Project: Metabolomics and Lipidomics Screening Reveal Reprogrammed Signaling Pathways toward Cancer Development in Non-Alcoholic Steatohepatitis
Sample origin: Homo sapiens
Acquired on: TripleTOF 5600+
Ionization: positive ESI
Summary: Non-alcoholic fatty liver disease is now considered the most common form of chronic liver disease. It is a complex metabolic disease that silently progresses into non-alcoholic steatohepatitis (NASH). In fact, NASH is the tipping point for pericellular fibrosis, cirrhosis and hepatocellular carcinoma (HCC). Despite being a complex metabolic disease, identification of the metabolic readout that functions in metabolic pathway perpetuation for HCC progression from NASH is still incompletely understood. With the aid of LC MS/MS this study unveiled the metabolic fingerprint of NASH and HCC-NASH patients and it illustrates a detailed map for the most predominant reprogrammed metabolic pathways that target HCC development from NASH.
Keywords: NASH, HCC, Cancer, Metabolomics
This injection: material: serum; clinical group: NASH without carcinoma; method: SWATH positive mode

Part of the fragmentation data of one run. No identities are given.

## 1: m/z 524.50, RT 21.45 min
475.386(778) 501.390(999) 503.317(681) 503.402(738) 505.327(948) 507.349(730) 509.376(947) 515.370(736) 517.384(739) 519.402(770)

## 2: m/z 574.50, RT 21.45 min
279.233(683) 551.370(570) 552.395(366) 555.348(428) 557.368(770) 559.471(999) 560.476(445) 561.488(808) 562.489(326) 563.421(325)

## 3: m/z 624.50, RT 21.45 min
603.501(331) 605.437(374) 607.440(320) 614.481(339) 615.443(643) 616.441(392) 617.458(807) 618.460(440) 619.478(999) 620.476(495)

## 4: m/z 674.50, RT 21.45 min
184.073(999) 651.448(580) 653.421(534) 655.413(604) 657.432(515) 658.494(522) 659.424(726) 663.449(898) 664.424(531) 665.437(563)

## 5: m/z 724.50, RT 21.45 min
184.072(999) 185.076(119) 701.555(703) 702.558(395) 703.557(232) 704.561(78) 706.546(84) 707.496(76) 716.468(84) 717.463(82)

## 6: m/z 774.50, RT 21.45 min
184.072(370) 185.075(104) 737.448(72) 756.554(101) 758.565(999) 759.570(751) 760.578(580) 761.585(246) 762.590(82) 772.577(207)

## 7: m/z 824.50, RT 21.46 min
184.073(390) 806.569(999) 807.574(551) 808.585(595) 809.589(295) 810.600(393) 811.623(285) 812.621(211) 820.527(515) 821.534(306)

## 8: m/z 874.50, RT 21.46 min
599.509(819) 600.506(466) 627.531(527) 796.524(868) 850.573(999) 851.580(590) 854.508(857) 856.521(476) 859.551(601) 872.547(441)

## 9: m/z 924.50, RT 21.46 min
627.535(999) 628.531(461) 629.534(237) 796.512(319) 901.541(304) 905.618(273) 906.618(340) 909.537(415) 910.552(279) 911.560(233)

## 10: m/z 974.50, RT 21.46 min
503.323(707) 505.337(779) 509.382(726) 796.509(720) 820.525(763) 953.627(806) 955.628(675) 962.467(825) 963.477(999) 965.497(734)

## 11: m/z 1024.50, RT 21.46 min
543.280(990) 547.335(697) 796.521(999) 1001.561(760) 1011.648(904) 1015.679(699) 1016.656(657) 1019.584(795) 1021.643(952) 1022.779(678)

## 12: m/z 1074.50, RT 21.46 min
549.353(417) 796.527(504) 1051.734(566) 1053.800(389) 1055.702(412) 1059.691(472) 1061.652(439) 1063.624(999) 1066.674(401) 1067.657(440)

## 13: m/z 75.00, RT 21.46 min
51.024(42) 53.001(143) 53.037(50) 59.049(999) 60.050(92) 61.030(69) 61.043(25) 65.038(32) 69.044(103) 70.064(46)

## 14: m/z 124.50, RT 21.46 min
58.066(263) 59.050(999) 65.038(378) 73.065(265) 77.038(159) 91.055(187) 114.092(150) 118.087(681) 121.027(179) 122.096(310)

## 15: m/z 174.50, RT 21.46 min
91.053(137) 102.093(157) 107.085(122) 130.064(127) 135.047(134) 135.107(145) 149.024(392) 151.113(131) 158.155(999) 163.123(153)

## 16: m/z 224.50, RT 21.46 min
93.070(237) 105.070(229) 133.100(271) 145.100(254) 149.022(999) 159.064(233) 163.148(279) 205.159(925) 219.175(230) 220.180(369)

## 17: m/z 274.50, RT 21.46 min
57.069(45) 81.070(46) 95.085(47) 135.117(39) 149.023(999) 150.025(99) 205.085(65) 256.262(80) 263.235(42) 270.278(51)

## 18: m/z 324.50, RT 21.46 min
81.071(112) 95.086(129) 151.097(167) 239.236(176) 291.228(220) 309.244(999) 310.246(213) 312.360(267) 313.274(630) 314.276(150)

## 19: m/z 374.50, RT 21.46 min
133.087(144) 149.022(427) 195.122(415) 321.310(150) 338.343(999) 339.343(218) 359.294(184) 363.308(156) 368.316(135) 371.305(145)

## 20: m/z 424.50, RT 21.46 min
133.085(427) 239.149(882) 385.308(519) 389.323(413) 403.322(999) 405.336(633) 415.318(934) 417.342(479) 419.332(483) 421.342(844)

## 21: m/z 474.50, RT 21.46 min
403.357(562) 415.348(530) 417.364(749) 431.350(978) 433.365(533) 447.347(574) 449.363(999) 463.345(528) 465.363(636) 467.374(682)

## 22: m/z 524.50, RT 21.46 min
475.380(863) 501.393(999) 503.405(731) 505.326(985) 507.347(768) 509.377(821) 513.353(547) 515.369(695) 517.387(765) 519.402(682)

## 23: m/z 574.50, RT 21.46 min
279.232(699) 551.370(695) 552.394(431) 553.414(418) 555.350(411) 557.366(864) 559.469(999) 560.474(486) 561.486(995) 562.489(388)

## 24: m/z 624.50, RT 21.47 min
601.486(339) 603.497(432) 607.446(348) 615.444(539) 616.442(338) 617.459(803) 618.459(450) 619.478(999) 620.472(547) 621.474(477)

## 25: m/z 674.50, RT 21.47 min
184.073(999) 651.446(533) 653.425(538) 655.427(596) 657.423(626) 661.518(566) 663.461(810) 664.438(459) 665.431(479) 671.407(471)

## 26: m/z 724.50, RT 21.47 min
184.073(999) 185.075(142) 701.561(708) 702.562(445) 703.568(190) 704.550(93) 711.440(89) 717.581(95) 719.548(112) 721.553(74)

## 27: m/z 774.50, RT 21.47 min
184.072(329) 185.075(93) 737.452(75) 756.550(84) 758.565(999) 759.570(639) 760.578(511) 761.583(229) 762.590(59) 772.577(176)

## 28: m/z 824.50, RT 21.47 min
184.073(386) 804.552(240) 806.569(999) 807.571(530) 808.584(580) 809.594(289) 810.595(414) 811.622(273) 820.526(589) 821.532(314)

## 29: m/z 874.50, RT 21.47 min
599.500(725) 603.528(645) 627.534(711) 796.525(999) 850.554(824) 854.498(805) 856.506(767) 858.519(589) 859.552(880) 862.523(743)

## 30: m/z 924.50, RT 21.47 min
627.535(999) 628.533(646) 796.528(416) 797.518(276) 902.566(300) 905.587(305) 907.283(325) 909.544(595) 919.498(328) 922.501(445)
